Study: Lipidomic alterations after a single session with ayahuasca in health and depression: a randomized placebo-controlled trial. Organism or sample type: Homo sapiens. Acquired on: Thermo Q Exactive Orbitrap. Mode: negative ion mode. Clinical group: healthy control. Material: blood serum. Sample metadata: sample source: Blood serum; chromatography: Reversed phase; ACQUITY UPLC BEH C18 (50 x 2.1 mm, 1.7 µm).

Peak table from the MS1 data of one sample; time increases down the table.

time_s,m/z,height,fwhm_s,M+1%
752,227.054,2.5e5,38,-
752,431.265,2.2e5,22,-
752,425.195,1.9e5,11,-
752,465.987,1.6e5,14,-
752,399.275,1.4e5,6,-
753,145.087,2.8e5,22,-
753,341.306,1.8e5,9,-
753,343.249,1.6e5,6,-
753,240.160,1.6e5,6,-
753,455.205,1.5e5,7,-
754,369.192,2.1e5,10,-
754,206.155,1.8e5,9,-
754,197.118,1.5e5,6,-
754,275.114,1.4e5,6,-
754,255.088,2.5e5,55,-
754,279.164,2.2e5,22,-
754,465.226,2.1e5,16,-
755,325.142,2.3e5,48,-
755,621.000,1.9e5,7,-
755,315.254,1.8e5,14,-
755,207.066,1.3e5,5,-
756,353.306,1.7e5,7,-
756,489.191,1.6e5,5,-
757,459.327,2.1e5,20,-
757,337.205,2.0e5,9,-
757,257.240,1.9e5,3,-
757,245.176,1.7e5,7,-
757,475.291,1.6e5,4,-
757,311.127,2.7e5,97,-
757,126.905,2.1e5,55,-
757,469.158,2.0e5,4,-
757,168.030,1.9e5,4,-
757,431.192,1.8e5,6,-
757,495.224,1.7e5,6,-
757,259.082,1.7e5,9,-
757,367.134,1.6e5,7,-
757,413.255,1.6e5,10,-
758,369.168,2.4e5,17,-
758,287.045,2.3e5,17,-
758,361.012,2.2e5,12,-
758,489.270,2.2e5,17,-
758,382.341,1.9e5,10,-
758,397.245,1.8e5,9,-
758,387.239,1.8e5,6,-
758,467.374,1.8e5,8,-
758,541.323,1.7e5,7,-
758,267.124,1.7e5,6,-
759,151.076,1.7e5,10,-
759,437.195,2.7e5,43,-
759,409.332,2.3e5,20,-
759,425.327,2.2e5,30,-
759,195.103,2.1e5,11,-
759,523.256,1.9e5,8,-
759,215.010,1.5e5,7,-
760,297.135,2.2e5,20,-
760,297.171,1.8e5,13,-
760,457.999,1.6e5,11,-
761,209.969,4.0e5,69,-
761,467.313,3.3e5,8,-
761,296.065,2.9e5,109,-
761,494.224,2.7e5,42,-
761,141.023,2.0e5,12,-
761,418.215,1.7e5,7,-
761,299.114,1.6e5,7,-
762,501.307,1.9e5,7,-
762,317.124,1.8e5,24,-
762,352.213,1.6e5,11,-
762,360.017,2.4e5,46,-
762,277.129,2.2e5,7,-
762,253.144,2.1e5,14,-
762,340.294,2.0e5,9,-
762,401.254,1.8e5,21,-
762,314.168,1.7e5,8,-
762,362.982,1.4e5,4,-
763,125.995,2.8e5,98,-
763,436.182,2.3e5,51,-
763,129.031,2.1e5,9,-
763,255.160,2.1e5,9,-
763,425.195,2.0e5,8,-
763,182.950,1.6e5,9,-
763,395.148,1.6e5,10,-
763,150.002,1.5e5,10,-
764,531.317,2.2e5,7,-
764,395.166,1.9e5,18,-
764,406.271,1.8e5,5,-
764,511.330,2.0e5,35,-
764,131.071,2.0e5,18,-
764,122.033,1.8e5,9,-
765,323.127,2.7e5,36,-
765,478.229,2.3e5,32,-
765,347.208,2.1e5,6,-
765,357.228,2.1e5,17,-
765,459.970,1.8e5,9,-
765,165.067,1.6e5,4,-
765,343.140,1.5e5,9,-
765,282.981,1.3e5,6,-
766,173.118,3.8e5,85,-
766,358.962,2.0e5,12,-
766,353.306,1.4e5,14,-
767,379.197,2.3e5,15,-
767,399.203,2.2e5,12,-
767,283.228,2.0e5,12,-
767,145.087,1.8e5,34,-
767,201.150,1.7e5,12,-
767,248.582,1.7e5,15,-
767,467.374,1.3e5,6,-
767,451.211,4.0e5,79,-
767,381.205,1.9e5,13,-
767,269.103,1.5e5,3,-
768,452.214,2.2e5,33,-
769,395.184,2.6e5,39,-
769,361.989,1.7e5,7,-
769,159.976,1.7e5,9,-
769,337.106,1.6e5,14,-
770,410.163,3.3e5,79,-
770,343.037,2.3e5,35,-
770,341.223,1.9e5,20,-
770,509.252,1.7e5,6,-
770,525.247,1.6e5,17,-
770,141.092,1.3e5,5,-
770,286.969,1.6e5,20,-
770,523.021,1.4e5,7,-
770,495.442,1.2e5,4,-
771,334.970,2.0e5,13,-
771,295.131,1.9e5,11,-
771,291.145,1.8e5,13,-
771,425.276,1.5e5,7,-
772,396.146,2.9e5,59,-
772,328.168,1.6e5,7,-
773,357.156,1.9e5,8,-
773,369.168,1.8e5,19,-
773,356.172,1.7e5,15,-
773,421.164,1.6e5,19,-
773,341.306,1.6e5,10,-
773,137.061,1.6e5,4,-
773,392.156,2.6e5,43,-
773,509.354,2.4e5,28,-
773,395.148,1.7e5,17,-
773,126.092,1.6e5,5,-
774,260.946,3.9e5,20,-
774,353.173,2.5e5,34,-
774,424.180,2.1e5,24,-
774,438.198,1.8e5,12,-
774,422.204,1.7e5,6,-
774,496.240,1.4e5,9,-
775,381.168,2.9e5,61,-
775,473.281,2.0e5,15,-
775,337.106,2.0e5,9,-
775,280.979,1.6e5,10,-
775,397.245,1.5e5,7,-
775,186.031,1.3e5,4,-
775,549.525,1.2e5,7,-
775,687.572,1.5e5,7,-
776,287.114,3.8e5,141,-
776,383.144,3.2e5,68,-
776,253.085,1.9e5,32,-
776,293.116,1.8e5,22,-
776,255.160,1.6e5,11,-
777,351.158,2.4e5,36,-
777,465.226,1.8e5,7,-
777,425.159,1.3e5,7,-
778,101.061,1.8e5,23,-
778,233.103,1.6e5,9,-
778,420.187,1.6e5,11,-
778,309.111,3.6e5,35,-
778,519.149,2.7e5,54,-
778,339.158,2.6e5,53,-
778,643.555,2.5e5,48,-
778,435.215,2.1e5,15,-
778,407.148,1.6e5,11,-
778,367.116,1.4e5,10,-
779,341.137,2.8e5,105,-
779,155.911,2.4e5,10,-
779,380.157,2.1e5,19,-
779,357.228,2.0e5,9,-
779,377.173,1.7e5,12,-
779,152.937,1.5e5,7,-
779,516.302,1.5e5,4,-
780,307.096,3.9e5,74,-
780,295.095,2.9e5,58,-
780,367.153,2.8e5,111,-
780,293.080,2.6e5,44,-
780,339.121,2.1e5,20,-
780,329.152,1.6e5,7,-
780,377.183,1.5e5,7,-
780,369.128,3.3e5,27,-
780,206.975,3.2e5,16,-
780,335.236,2.1e5,20,-
780,182.950,2.0e5,16,-
780,355.112,1.4e5,6,-
781,279.100,2.8e5,56,-
781,146.867,2.7e5,15,-
781,259.082,2.4e5,15,-
781,230.915,2.3e5,12,-
781,412.981,1.9e5,7,-
781,425.195,1.9e5,9,-
781,157.908,1.8e5,6,-
781,320.110,1.7e5,11,-
781,453.190,1.6e5,6,-
781,367.134,1.5e5,5,-
782,179.956,2.6e5,15,-
782,397.200,2.5e5,47,-
782,144.870,2.4e5,17,-
782,450.198,2.4e5,12,-
782,355.153,2.3e5,48,-
782,295.131,2.0e5,4,-
782,397.332,1.9e5,11,-
782,381.205,1.7e5,15,-
783,485.306,4.1e5,33,41
783,173.886,3.6e5,17,-
783,434.203,2.2e5,10,-
783,323.090,1.8e5,11,-
783,220.981,1.5e5,8,-
783,140.913,1.5e5,8,-
783,465.190,1.5e5,10,-
783,110.976,1.5e5,5,-
783,204.994,3.9e5,19,-
783,351.122,3.4e5,66,-
783,108.996,3.3e5,71,-
783,197.930,3.1e5,25,-
783,561.287,2.2e5,7,-
783,507.478,1.6e5,6,-
784,509.252,2.6e5,12,-
784,397.162,2.6e5,61,-
784,211.953,2.5e5,17,-
785,593.277,3.4e5,16,-
785,419.229,2.3e5,13,-
785,175.001,1.8e5,11,-
785,517.301,1.8e5,6,-
785,275.114,1.6e5,8,-
785,373.223,1.6e5,3,-
785,411.215,1.4e5,3,-
785,385.260,1.4e5,5,-
785,116.929,3.5e5,69,-
785,618.299,3.5e5,21,-
785,489.248,2.8e5,19,-
785,367.261,2.0e5,20,-
785,229.072,2.0e5,18,-
785,531.283,1.8e5,7,-
785,200.905,1.7e5,11,-
785,670.574,1.6e5,6,-
785,146.054,1.5e5,7,-
785,315.254,1.5e5,10,-
785,492.246,1.5e5,4,-
785,403.271,1.1e5,5,-
786,323.021,3.3e5,15,-
786,243.087,2.8e5,81,-
786,281.037,2.0e5,5,-
786,166.087,1.6e5,5,-
787,541.323,3.5e5,40,-
787,130.992,3.2e5,8,-
787,439.210,1.4e5,5,-
788,433.208,2.2e5,18,-
788,491.244,2.1e5,9,-
788,125.061,1.8e5,6,-
788,495.237,1.8e5,6,-
788,165.067,1.7e5,7,-
788,325.201,1.7e5,9,-
788,297.135,1.5e5,4,-
788,357.156,1.8e5,8,-
788,229.044,1.5e5,5,-
789,247.119,2.5e5,24,-
789,135.045,2.1e5,11,-
789,116.921,1.8e5,9,-
789,275.037,1.4e5,9,-
790,199.134,2.2e5,14,-
790,401.182,2.0e5,20,-
790,333.192,1.6e5,14,-
790,361.042,1.6e5,6,-
790,141.011,3.8e5,5,-
790,493.339,3.7e5,24,-
790,100.934,2.7e5,49,-
790,125.043,2.6e5,40,-
790,399.239,2.2e5,9,-
790,516.302,2.1e5,7,-
790,221.067,2.0e5,6,-
790,291.145,1.9e5,6,-
790,140.913,1.6e5,6,-
791,390.001,3.4e5,14,-
791,255.049,2.4e5,9,-
791,283.119,1.9e5,16,-
791,194.989,1.8e5,6,-
791,417.249,1.8e5,11,-
791,275.114,1.7e5,4,-
791,561.326,1.7e5,6,-
791,341.160,1.6e5,9,-
791,214.153,1.5e5,6,-
792,365.956,2.6e5,9,-
792,101.061,2.5e5,19,-
792,144.111,2.0e5,50,-
792,122.061,1.7e5,4,-
793,338.937,3.1e5,16,-
793,305.176,3.0e5,10,-
793,449.098,2.2e5,17,-
793,325.239,2.1e5,10,-
793,475.255,2.1e5,12,-
793,159.976,2.0e5,17,-
793,141.053,1.6e5,7,-
793,359.939,3.6e5,20,-
793,224.023,3.5e5,20,-
793,364.979,2.7e5,11,-
793,551.033,2.6e5,9,-
793,425.053,2.6e5,16,-
793,297.008,2.3e5,12,-
793,206.995,2.1e5,12,-
793,592.281,1.8e5,14,-
793,207.066,1.5e5,11,-
793,420.941,1.4e5,4,-
794,198.976,3.9e5,18,-
794,414.923,3.6e5,16,-
794,187.061,3.5e5,48,-
794,258.984,3.4e5,30,-
794,615.324,3.2e5,26,-
794,203.009,2.4e5,16,-
794,385.187,2.3e5,14,-
794,445.244,2.2e5,37,-
794,158.054,1.9e5,12,-
794,264.161,1.9e5,6,-
794,244.044,1.7e5,10,-
794,471.259,1.5e5,8,-
794,258.023,1.5e5,5,-
795,547.990,3.1e5,14,-
795,547.311,2.6e5,14,-
795,334.917,2.4e5,13,-
795,479.323,2.1e5,11,-
795,399.202,1.9e5,14,-
796,441.942,3.6e5,4,-
796,416.920,2.9e5,14,-
796,127.040,2.6e5,14,-
796,543.284,2.6e5,14,-
796,250.917,2.1e5,20,-
796,443.046,2.1e5,20,-
796,294.179,2.0e5,6,-
796,301.202,1.9e5,9,-
796,429.249,1.8e5,8,-
796,452.294,3.5e5,19,-
796,394.978,3.1e5,6,-
796,709.021,3.0e5,12,-
796,371.208,2.4e5,7,-
796,269.140,2.4e5,11,-
796,277.936,2.3e5,32,-
796,523.945,2.2e5,7,-
796,473.275,2.1e5,12,-
796,282.976,2.0e5,4,-
796,328.885,1.5e5,8,-
797,254.961,4.1e5,14,-
797,750.544,3.7e5,9,58
797,354.014,3.2e5,23,-
797,678.958,3.2e5,15,-
797,225.995,2.7e5,19,-
797,307.998,2.7e5,12,-
797,315.040,2.3e5,8,-
797,257.052,2.2e5,15,-
797,242.028,2.1e5,9,-
797,522.968,2.0e5,10,-
797,251.054,1.9e5,6,-
797,269.065,1.9e5,4,-
797,937.897,1.8e5,13,-
797,616.325,1.6e5,11,-
798,213.077,3.3e5,108,-
798,483.002,2.6e5,13,-
798,376.196,1.6e5,7,-
798,301.078,3.8e5,19,-
798,348.966,2.1e5,6,-
798,194.989,2.0e5,6,-
798,276.943,1.7e5,6,-
798,131.071,1.7e5,21,-
799,376.954,3.3e5,11,-
799,396.931,2.4e5,8,-
799,196.952,2.2e5,17,-
799,358.946,2.0e5,4,-
799,340.987,1.8e5,12,-
799,241.057,1.7e5,12,-
799,280.041,1.4e5,6,-
800,840.575,2.7e5,7,-
800,455.014,2.4e5,7,-
800,437.026,2.0e5,9,-
800,662.973,1.9e5,8,-
800,201.020,1.7e5,7,-
800,389.292,1.7e5,9,-
800,275.965,1.5e5,9,-
800,146.025,1.5e5,4,-
801,209.004,3.6e5,15,-
801,169.051,2.7e5,45,-
801,141.061,2.5e5,25,-
801,199.061,2.3e5,12,-
801,178.943,4.0e5,9,-
801,596.957,3.9e5,18,-
801,688.988,3.7e5,14,-
801,424.952,3.6e5,12,-
801,208.935,3.6e5,14,-
801,613.002,2.8e5,9,-
801,125.061,2.3e5,11,-
801,529.038,2.1e5,9,-
801,367.029,2.0e5,22,-
802,516.935,3.0e5,11,-
802,402.998,2.9e5,11,-
802,274.971,2.8e5,19,-
802,129.976,2.8e5,13,-
802,385.002,2.6e5,22,-
